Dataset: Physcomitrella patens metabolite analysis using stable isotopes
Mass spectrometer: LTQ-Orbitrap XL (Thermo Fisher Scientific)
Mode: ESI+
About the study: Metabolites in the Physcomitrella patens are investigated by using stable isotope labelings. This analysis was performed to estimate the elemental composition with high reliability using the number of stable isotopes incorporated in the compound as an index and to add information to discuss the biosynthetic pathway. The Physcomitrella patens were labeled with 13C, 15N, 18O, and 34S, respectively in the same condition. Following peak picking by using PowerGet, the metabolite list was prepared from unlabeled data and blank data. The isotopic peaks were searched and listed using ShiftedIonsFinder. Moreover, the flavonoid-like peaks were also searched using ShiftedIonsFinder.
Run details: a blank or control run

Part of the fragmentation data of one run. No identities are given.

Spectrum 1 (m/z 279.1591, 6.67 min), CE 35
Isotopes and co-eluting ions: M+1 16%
(149.090,344)  (166.953,111)  (193.220,26)  (201.234,184)  (205.048,999)  (206.908,31)  (223.006,20)  (235.011,43)  (237.970,435)  (250.993,21)  (255.748,45)  (259.068,34)  (261.045,180)  (263.054,26)

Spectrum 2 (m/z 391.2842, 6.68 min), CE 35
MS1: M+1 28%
(149.111,999)  (150.157,343)  (167.061,227)  (168.140,96)  (259.752,104)  (260.980,99)  (261.732,151)  (279.099,248)  (280.126,369)  (347.061,103)  (348.290,44)  (350.955,131)  (372.052,55)  (373.847,102)

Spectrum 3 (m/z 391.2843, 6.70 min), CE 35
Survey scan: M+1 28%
(149.038,999)  (150.085,48)  (166.984,237)  (168.082,14)  (258.974,26)  (259.855,31)  (278.934,382)  (280.140,27)  (327.909,16)  (343.927,11)  (345.091,40)  (348.756,24)  (349.882,29)  (372.975,19)

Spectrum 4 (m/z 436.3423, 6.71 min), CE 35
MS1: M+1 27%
(149.084,35)  (279.035,25)  (390.405,301)  (391.062,999)  (417.363,13)  (418.026,15)

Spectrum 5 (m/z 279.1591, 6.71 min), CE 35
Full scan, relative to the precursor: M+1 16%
(149.053,269)  (167.098,134)  (193.104,24)  (201.125,92)  (202.115,14)  (204.850,999)  (221.017,40)  (222.943,39)  (235.051,39)  (237.902,444)  (243.278,48)  (260.891,225)  (263.119,20)  (263.940,20)

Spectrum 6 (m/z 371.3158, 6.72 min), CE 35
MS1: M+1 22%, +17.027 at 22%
(111.058,83)  (129.081,674)  (147.042,642)  (239.232,38)  (240.727,469)  (259.124,999)  (287.019,37)  (311.064,53)  (311.890,27)  (325.358,135)  (326.243,29)  (329.653,132)  (352.831,198)  (355.235,564)

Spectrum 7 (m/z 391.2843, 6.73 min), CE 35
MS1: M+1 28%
(149.045,999)  (150.114,649)  (151.144,34)  (167.090,218)  (168.020,33)  (262.008,59)  (278.946,294)  (279.950,381)  (346.223,52)  (347.318,82)  (350.927,36)  (374.118,45)  (375.269,33)  (382.290,42)

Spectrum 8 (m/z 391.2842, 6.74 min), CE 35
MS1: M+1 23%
(149.083,999)  (150.076,34)  (166.960,235)  (278.967,374)  (280.231,15)  (298.140,12)  (344.072,10)  (347.097,15)  (348.838,14)  (349.886,15)  (350.920,11)  (371.770,22)  (372.958,12)

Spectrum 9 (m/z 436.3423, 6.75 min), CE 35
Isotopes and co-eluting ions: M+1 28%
(260.282,14)  (278.925,21)  (390.374,70)  (391.036,999)  (395.065,14)

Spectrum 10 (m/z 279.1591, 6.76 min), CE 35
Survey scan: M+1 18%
(149.121,258)  (166.952,141)  (192.987,19)  (201.159,122)  (202.255,15)  (204.908,999)  (219.113,17)  (221.229,30)  (233.118,14)  (235.110,24)  (235.800,14)  (237.946,435)  (254.880,19)  (260.962,174)

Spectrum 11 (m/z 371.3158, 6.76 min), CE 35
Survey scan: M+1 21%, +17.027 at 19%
(111.035,79)  (129.099,523)  (147.025,504)  (240.861,479)  (259.102,999)  (311.337,44)  (325.058,66)  (325.903,44)  (329.924,103)  (331.312,25)  (353.028,169)  (353.891,44)  (355.018,517)  (362.756,27)

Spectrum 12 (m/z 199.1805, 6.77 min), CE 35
(100.081,709)  (117.146,186)  (123.060,46)  (127.137,140)  (135.143,44)  (153.046,127)  (157.161,99)  (157.983,999)  (163.173,71)  (171.098,67)  (180.993,798)  (182.026,46)  (183.958,74)  (189.916,63)

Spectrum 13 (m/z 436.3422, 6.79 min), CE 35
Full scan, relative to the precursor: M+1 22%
(148.983,12)  (260.735,12)  (278.980,19)  (390.974,999)  (417.859,13)  (419.039,13)

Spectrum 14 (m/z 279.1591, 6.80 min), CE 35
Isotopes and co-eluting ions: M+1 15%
(149.060,333)  (167.054,112)  (193.241,26)  (201.064,115)  (202.249,37)  (204.985,999)  (219.165,28)  (221.218,25)  (235.028,55)  (237.134,55)  (237.984,336)  (243.279,40)  (261.011,130)  (263.030,27)

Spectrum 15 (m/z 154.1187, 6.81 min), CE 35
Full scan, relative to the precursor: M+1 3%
(54.921,17)  (57.017,36)  (68.955,43)  (71.085,237)  (91.072,112)  (92.058,27)  (95.040,76)  (99.968,20)  (110.056,452)  (113.108,668)  (114.112,16)  (125.943,109)  (136.007,999)  (137.010,103)

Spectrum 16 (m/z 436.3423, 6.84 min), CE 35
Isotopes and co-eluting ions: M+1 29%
(260.865,11)  (390.943,999)  (418.703,20)

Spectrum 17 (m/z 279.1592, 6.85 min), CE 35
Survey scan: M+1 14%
(149.091,388)  (167.058,161)  (169.029,27)  (193.195,56)  (201.178,211)  (205.049,999)  (219.241,39)  (220.954,25)  (232.904,41)  (234.859,46)  (237.285,121)  (237.967,513)  (260.987,190)  (262.900,50)

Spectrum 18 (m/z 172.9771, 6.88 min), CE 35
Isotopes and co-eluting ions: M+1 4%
(89.077,169)  (114.034,50)  (115.082,36)  (126.915,999)  (127.977,63)  (128.957,66)  (131.038,44)  (132.011,171)  (139.915,47)  (141.996,232)  (142.906,935)  (143.965,59)  (155.042,92)  (156.125,45)

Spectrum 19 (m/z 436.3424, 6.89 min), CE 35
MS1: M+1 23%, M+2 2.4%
(278.855,18)  (391.178,999)  (417.954,16)

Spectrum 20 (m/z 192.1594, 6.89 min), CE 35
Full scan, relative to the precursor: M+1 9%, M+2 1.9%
(138.131,17)  (145.917,161)  (147.045,14)  (148.076,57)  (151.096,227)  (156.150,115)  (160.013,105)  (164.122,16)  (168.966,41)  (174.146,999)  (176.893,903)  (178.009,12)

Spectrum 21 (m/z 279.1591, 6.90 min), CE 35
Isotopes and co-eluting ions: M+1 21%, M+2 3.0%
(149.132,300)  (167.187,114)  (201.079,154)  (202.081,22)  (204.906,999)  (219.190,27)  (221.150,48)  (232.849,21)  (237.985,274)  (247.064,36)  (251.830,33)  (260.985,176)  (262.872,44)  (264.091,22)

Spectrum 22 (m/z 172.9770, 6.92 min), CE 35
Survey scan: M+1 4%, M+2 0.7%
(89.056,152)  (113.993,36)  (114.985,29)  (126.164,72)  (126.964,999)  (127.990,56)  (128.953,62)  (131.087,24)  (132.070,130)  (140.002,51)  (141.938,143)  (142.931,924)  (144.012,57)  (154.839,83)

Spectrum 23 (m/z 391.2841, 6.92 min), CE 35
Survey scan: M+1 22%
(113.021,12)  (149.110,999)  (167.026,287)  (258.973,13)  (259.841,70)  (278.959,417)  (327.815,18)  (344.912,22)  (345.801,25)  (368.092,11)

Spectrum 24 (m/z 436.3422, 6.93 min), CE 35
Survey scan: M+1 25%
(149.168,21)  (279.106,16)  (390.427,200)  (391.054,999)  (414.105,13)  (417.875,23)

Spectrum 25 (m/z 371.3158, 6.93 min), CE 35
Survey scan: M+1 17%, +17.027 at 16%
(111.122,104)  (129.043,596)  (147.060,478)  (240.235,134)  (240.990,389)  (258.987,999)  (324.926,37)  (326.150,80)  (330.048,104)  (332.966,25)  (339.116,51)  (353.057,118)  (355.041,551)  (362.303,30)

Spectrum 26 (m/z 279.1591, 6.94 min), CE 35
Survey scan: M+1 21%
(149.105,338)  (167.194,120)  (201.047,185)  (202.041,22)  (202.989,27)  (204.245,105)  (204.970,999)  (207.096,21)  (219.050,37)  (235.075,47)  (238.066,108)  (247.043,20)  (261.074,160)  (262.949,45)

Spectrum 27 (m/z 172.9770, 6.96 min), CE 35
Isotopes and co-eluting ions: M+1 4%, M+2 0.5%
(89.054,126)  (113.999,36)  (115.021,28)  (126.923,999)  (127.955,63)  (129.035,72)  (131.153,28)  (132.090,116)  (140.012,43)  (140.981,22)  (142.048,228)  (142.993,830)  (143.947,55)  (154.964,49)

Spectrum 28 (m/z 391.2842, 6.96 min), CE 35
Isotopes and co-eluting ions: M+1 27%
(149.049,999)  (167.073,244)  (258.252,16)  (278.998,451)  (327.821,19)  (345.415,25)  (349.915,22)

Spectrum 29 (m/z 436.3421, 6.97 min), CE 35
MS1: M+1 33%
(260.002,10)  (390.967,999)  (391.722,14)  (417.993,10)

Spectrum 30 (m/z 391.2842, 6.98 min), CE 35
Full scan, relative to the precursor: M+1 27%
(149.052,999)  (150.122,691)  (166.959,191)  (168.084,144)  (260.982,204)  (261.857,127)  (278.946,512)  (280.130,436)  (312.000,61)  (346.917,239)  (350.188,51)  (350.871,77)  (369.047,68)  (374.021,114)
